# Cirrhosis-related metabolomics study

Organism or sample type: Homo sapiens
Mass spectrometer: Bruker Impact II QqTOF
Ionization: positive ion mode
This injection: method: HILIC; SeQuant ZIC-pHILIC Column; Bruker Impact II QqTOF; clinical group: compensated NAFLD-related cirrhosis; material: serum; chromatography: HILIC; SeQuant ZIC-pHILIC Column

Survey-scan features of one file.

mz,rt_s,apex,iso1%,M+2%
130.109,754,5.3e2,-,-
111.074,755,6.8e2,-,-
247.209,758,6.3e2,-,-
116.070,760,8.5e2,-,-
108.056,761,1.7e3,-,-
129.066,762,4.2e2,-,-
125.071,764,8.2e2,-,-
942.946,764,5.5e2,-,-
248.021,766,1.8e3,-,-
137.983,766,1.8e3,-,-
707.997,766,1.1e3,-,-
230.994,766,1.0e3,-,-
312.203,766,7.1e2,-,-
363.015,766,6.6e2,-,-
130.108,766,5.5e2,-,-
478.009,769,1.9e3,-,-
135.023,769,1.2e3,-,-
313.216,769,1.1e3,-,-
314.222,769,8.5e2,-,-
650.499,769,8.4e2,-,-
228.195,769,6.7e2,-,-
329.212,769,5.7e2,-,-
295.167,771,1.0e3,-,-
120.957,771,5.9e2,-,-
247.209,771,4.2e2,-,-
116.001,771,1.2e3,-,-
102.128,771,6.1e2,-,-
311.198,772,2.1e3,-,-
121.072,773,4.6e2,-,-
147.076,774,5.4e2,-,-
309.129,776,7.2e2,-,-
294.154,776,9.1e2,-,-
328.136,776,5.9e2,-,-
241.030,780,4.7e2,-,-
81.031,780,3.8e2,-,-
175.027,784,5.8e2,-,-
171.096,786,8.7e2,-,-
81.031,788,5.1e2,-,-
130.050,788,4.4e2,-,-
311.146,789,1.2e3,-,-
264.217,792,6.1e2,-,-
111.075,792,5.6e2,-,-
130.109,792,5.0e2,-,-
130.050,794,4.6e2,-,-
311.202,794,4.6e2,-,-
175.027,795,4.4e2,-,-
179.061,796,5.1e2,-,-
119.089,797,6.0e2,-,-
141.039,798,5.4e2,-,-
200.040,798,1.1e3,-,-
81.031,800,5.4e2,-,-
159.050,801,6.7e2,-,-
333.126,802,8.9e2,-,-
132.102,803,7.3e2,-,-
86.096,803,5.9e2,-,-
393.239,803,4.5e2,-,-
111.074,806,4.3e2,-,-
179.128,808,7.3e2,-,-
162.112,809,5.5e2,-,-
159.050,809,5.3e2,-,-
125.071,809,9.0e2,-,-
247.212,809,5.3e2,-,-
272.017,810,4.3e2,-,-
175.027,810,6.2e2,-,-
81.031,812,9.3e2,-,-
159.051,812,6.1e2,-,-
111.074,819,6.0e2,-,-
162.112,819,7.2e2,-,-
130.108,819,6.0e2,-,-
315.232,821,4.5e2,-,-
247.208,821,4.9e2,-,-
132.102,822,5.5e2,-,-
228.195,823,4.9e2,-,-
428.275,825,4.3e2,-,-
315.232,827,6.5e2,-,-
119.089,828,6.1e2,-,-
86.096,832,5.1e2,-,-
264.216,833,5.6e2,-,-
81.031,833,5.2e2,-,-
247.210,834,5.0e2,-,-
102.127,835,5.3e2,-,-
228.195,836,5.4e2,-,-
159.051,836,4.1e2,-,-
119.089,837,6.3e2,-,-
175.028,838,5.3e2,-,-
125.071,839,5.6e2,-,-
132.102,841,7.1e2,-,-
315.232,842,5.5e2,-,-
111.075,843,4.1e2,-,-
81.031,844,5.2e2,-,-
228.194,845,4.7e2,-,-
264.217,847,5.7e2,-,-
132.102,848,8.8e2,-,-
157.017,848,9.5e2,-,-
130.108,849,6.0e2,-,-
119.089,852,6.6e2,-,-
224.112,853,9.6e2,-,-
159.049,856,7.1e2,-,-
81.031,857,3.9e2,-,-
132.102,858,8.9e2,-,-
116.070,863,6.6e2,-,-
108.056,863,5.6e2,-,-
130.086,870,1.0e3,-,-
228.195,870,4.6e2,-,-
190.163,871,1.5e3,-,-
204.153,873,1.1e3,-,-
315.232,874,6.0e2,-,-
132.102,875,7.2e2,-,-
125.070,877,5.0e2,-,-
159.050,881,6.5e2,-,-
81.031,881,4.8e2,-,-
102.128,883,4.8e2,-,-
176.147,885,7.8e2,-,-
205.154,888,1.2e3,-,-
228.196,889,5.2e2,-,-
104.107,890,5.3e2,-,-
315.231,891,8.9e2,-,-
81.031,891,8.7e2,-,-
102.127,891,5.0e2,-,-
264.216,892,8.0e2,-,-
148.061,892,6.3e2,-,-
311.200,893,7.7e2,-,-
130.108,893,4.3e2,-,-
102.128,895,4.8e2,-,-
148.060,898,6.7e2,-,-
188.139,898,5.5e2,-,-
200.041,899,5.7e2,-,-
130.088,900,5.0e2,-,-
132.102,901,7.7e2,-,-
116.986,901,4.9e2,-,-
148.059,906,6.2e2,-,-
264.216,906,5.9e2,-,-
104.108,908,5.7e2,-,-
434.070,909,6.5e2,-,-
125.071,914,5.3e2,-,-
148.060,915,4.7e2,-,-
116.107,916,4.7e2,-,-
147.112,916,7.1e2,-,-
116.070,916,5.1e2,-,-
183.110,919,1.4e3,-,-
264.216,920,5.6e2,-,-
111.055,920,5.6e2,-,-
81.031,921,4.8e2,-,-
170.092,921,6.1e2,-,-
191.138,922,7.2e2,-,-
175.119,923,5.9e2,-,-
84.081,924,6.5e2,-,-
311.200,924,6.3e2,-,-
158.996,924,6.6e2,-,-
116.071,925,7.5e2,-,-
144.102,925,5.6e2,-,-
217.036,926,4.5e2,-,-
125.071,928,5.4e2,-,-
315.230,932,5.9e2,-,-
126.056,933,4.1e2,-,-
264.217,933,4.8e2,-,-
487.214,933,4.3e2,-,-
133.097,933,4.2e2,-,-
189.133,936,5.7e2,-,-
175.027,936,5.6e2,-,-
73.064,936,4.2e2,-,-
119.089,937,5.9e2,-,-
170.091,938,6.0e2,-,-
159.051,938,5.2e2,-,-
173.985,939,5.7e2,-,-
246.206,940,2.3e3,-,-
125.071,940,5.7e2,-,-
155.974,941,9.7e2,-,-
189.134,942,6.4e2,-,-
175.119,942,6.0e2,-,-
81.031,942,5.5e2,-,-
264.216,943,5.2e2,-,-
311.200,945,7.1e2,-,-
331.146,945,1.4e3,-,-
102.127,945,4.4e2,-,-
315.231,951,6.2e2,-,-
132.101,953,8.2e2,-,-
311.201,954,5.5e2,-,-
111.055,956,6.0e2,-,-
161.128,961,2.0e3,-,-
119.089,963,5.4e2,-,-
101.107,965,1.5e3,-,-
477.271,968,1.1e3,-,-
624.379,968,4.2e2,-,-
102.091,968,1.4e3,-,-
315.199,968,1.2e3,-,-
461.293,970,6.0e2,-,-
311.199,970,4.3e2,-,-
629.381,970,4.2e2,-,-
170.097,971,7.9e2,-,-
645.356,971,6.6e2,-,-
607.400,971,5.7e2,-,-
623.376,972,1.2e3,-,-
112.076,972,5.9e2,-,-
85.084,973,8.9e2,-,-
191.076,973,4.7e2,-,-
212.095,975,1.0e3,-,-
358.201,975,7.3e2,-,-
191.076,979,6.0e2,-,-
132.101,980,6.3e2,-,-
173.984,981,4.1e2,-,-
311.200,981,3.9e2,-,-
119.089,983,6.6e2,-,-
279.202,984,1.7e3,-,-
125.071,987,4.3e2,-,-
550.906,987,4.1e2,-,-
125.071,991,4.3e2,-,-
135.102,992,9.8e2,-,-
138.053,993,5.1e2,-,-
435.223,996,5.7e2,-,-
190.137,1002,9.4e2,-,-
315.230,1002,6.3e2,-,-
309.165,1003,5.3e2,-,-
81.031,1003,5.2e2,-,-
125.070,1003,5.8e2,-,-
173.985,1004,6.5e2,-,-
169.093,1005,6.3e2,-,-
264.214,1005,3.7e2,-,-
132.102,1006,4.7e2,-,-
177.061,1007,6.3e2,-,-
175.027,1007,5.4e2,-,-
295.150,1008,6.2e2,-,-
311.201,1008,6.2e2,-,-
315.231,1010,6.0e2,-,-
83.021,1010,1.5e3,-,-
158.996,1015,4.7e2,-,-
349.229,1018,2.3e3,-,-
393.192,1019,1.1e3,-,-
127.097,1019,6.9e2,-,-
292.197,1022,2.1e3,-,-
140.069,1022,1.5e3,-,-
158.091,1022,1.2e3,-,-
369.074,1025,1.8e3,-,-
404.974,1025,1.7e3,-,-
533.077,1025,1.6e3,-,-
240.966,1025,1.3e3,-,-
615.082,1028,1.6e3,-,-
698.992,1028,1.5e3,-,-
180.074,1028,8.7e2,-,-
177.060,1028,7.8e2,-,-
138.052,1028,7.5e2,-,-
262.981,1028,5.2e2,-,-
747.505,1031,1.2e3,-,-
739.990,1031,1.1e3,-,-
665.498,1031,9.5e2,-,-
793.103,1031,9.1e2,-,-
244.953,1031,6.9e2,-,-
822.494,1031,4.7e2,-,-
711.104,1034,1.8e3,-,-
736.057,1034,1.3e3,-,-
770.053,1034,1.2e3,-,-
952.507,1034,1.1e3,-,-
818.061,1034,9.1e2,-,-
852.055,1034,8.3e2,-,-
945.003,1034,7.9e2,-,-
590.995,1034,5.8e2,-,-
729.554,1034,5.2e2,-,-
590.004,1037,2.1e3,-,-
829.505,1037,1.4e3,-,-
788.504,1037,1.4e3,-,-
695.059,1037,1.2e3,-,-
613.054,1037,1.2e3,-,-
706.503,1037,9.1e2,70,-
777.057,1037,7.7e2,-,-
590.504,1037,7.2e2,-,-
128.953,1037,5.0e2,-,-
518.015,1040,1.5e3,-,-
623.997,1040,1.4e3,46,-
666.999,1040,1.4e3,-,-
993.513,1040,9.9e2,131,-
654.054,1040,7.8e2,-,-
543.983,1040,6.2e2,-,-
1002.691,1043,1.2e3,-,-
632.008,1043,9.2e2,-,-
861.008,1043,8.2e2,-,-
755.513,1043,8.1e2,-,-
997.680,1043,8.0e2,-,-
970.349,1043,7.9e2,-,-
639.518,1043,7.0e2,-,-
995.013,1043,7.0e2,-,-
104.980,1046,1.9e3,-,-
1002.353,1046,1.8e3,22,-
947.687,1046,1.6e3,-,-
920.688,1046,1.4e3,-,-
871.021,1046,1.2e3,-,-
911.509,1046,1.2e3,-,-
866.018,1046,1.2e3,-,-
82.034,1046,8.5e2,-,-
915.681,1046,8.2e2,-,-
556.508,1046,8.1e2,-,-
943.018,1046,7.9e2,-,-
921.019,1046,7.5e2,-,-
843.695,1046,7.2e2,-,-
970.686,1046,6.9e2,-,-
998.022,1046,6.7e2,-,-
816.004,1046,6.6e2,-,-
789.996,1046,6.4e2,-,-
244.955,1046,6.4e2,-,-
597.194,1046,6.4e2,-,-
816.353,1046,6.1e2,-,-
888.685,1046,5.8e2,-,-
761.215,1046,5.7e2,-,-
886.026,1046,4.9e2,-,-
722.021,1046,4.2e2,-,-
952.007,1049,1.9e3,-,-
843.359,1049,1.6e3,-,-
948.020,1049,1.4e3,-,-
980.360,1049,1.1e3,-,-
433.161,1049,7.9e2,-,-
529.022,1049,7.7e2,-,-
283.013,1049,7.4e2,-,-
953.999,1049,4.8e2,-,-
921.358,1049,4.7e2,-,-
898.020,1052,1.7e3,-,-
975.025,1052,1.5e3,99,-
205.005,1052,1.4e3,-,-
815.685,1052,1.3e3,85,-
948.353,1052,9.1e2,-,-
104.956,1052,8.6e2,-,-
201.010,1052,5.2e2,-,-
788.681,1052,4.7e2,-,-
897.691,1055,2.3e3,33,-
556.009,1055,2.2e3,-,-
952.359,1055,2.2e3,100,-
925.357,1055,2.1e3,-,-
980.029,1055,1.6e3,-,-
865.681,1055,1.4e3,-,-
870.507,1055,1.2e3,-,-
913.002,1055,1.0e3,-,-
788.350,1055,1.0e3,-,-
165.013,1055,8.5e2,-,-
228.983,1055,8.0e2,-,-
888.345,1055,7.0e2,-,-
862.998,1055,6.2e2,-,-
811.349,1055,6.2e2,-,-
870.685,1058,1.5e3,-,-
898.352,1058,1.2e3,-,-
838.346,1058,1.1e3,78,-
186.936,1058,9.7e2,-,-
515.178,1058,7.8e2,-,-
960.513,1058,6.8e2,-,-
866.348,1058,6.0e2,-,-
549.002,1058,5.8e2,-,-
673.515,1058,4.8e2,-,-
186.977,1061,2.2e3,-,-
714.009,1061,1.8e3,-,-
893.018,1061,1.6e3,-,-
920.348,1061,1.6e3,-,-
673.008,1061,1.3e3,-,-
893.350,1061,1.2e3,-,-
1003.020,1061,8.7e2,-,-
591.000,1061,5.8e2,-,-
714.514,1061,5.6e2,-,-
508.991,1061,5.5e2,-,-
707.989,1061,5.0e2,-,-
839.012,1061,4.5e2,-,-
631.507,1064,2.0e3,-,-
831.002,1064,1.3e3,-,-
584.994,1064,1.2e3,-,-
272.006,1064,1.1e3,-,-
749.001,1064,1.1e3,-,-
436.012,1064,8.8e2,-,-
878.512,1064,7.7e2,-,-
943.347,1064,7.2e2,-,-
912.006,1067,1.4e3,-,-
83.047,1067,6.2e2,-,-
980.693,1067,4.8e2,-,-
135.002,1067,4.6e2,-,-
903.997,1070,7.4e2,-,-
146.018,1070,7.4e2,-,-
119.008,1070,5.2e2,-,-
163.033,1073,8.9e2,-,-
986.005,1073,5.9e2,-,-
604.999,1076,1.4e3,-,-
810.510,1076,1.2e3,-,-
978.995,1076,9.8e2,-,-
698.992,1076,5.2e2,-,-
728.002,1079,2.2e3,51,-
646.000,1079,2.0e3,-,-
926.986,1079,1.8e3,-,-
769.984,1079,1.8e3,-,-
810.985,1079,1.6e3,-,-
735.991,1079,1.6e3,-,-
638.992,1079,1.4e3,-,-
892.002,1079,1.4e3,-,-
653.989,1079,1.3e3,-,-
817.995,1079,1.1e3,-,-
646.984,1079,9.9e2,-,-
721.498,1079,8.3e2,-,-
940.994,1081,2.0e3,-,-
859.985,1081,1.9e3,-,-
687.979,1081,1.5e3,-,-
851.991,1081,1.3e3,-,-
956.968,1081,1.1e3,-,-
900.976,1081,7.5e2,-,-
736.972,1084,1.5e3,-,-
942.961,1084,1.0e3,-,-
770.971,1084,1.0e3,-,-
830.959,1084,1.0e3,-,-
729.960,1084,8.8e2,-,-
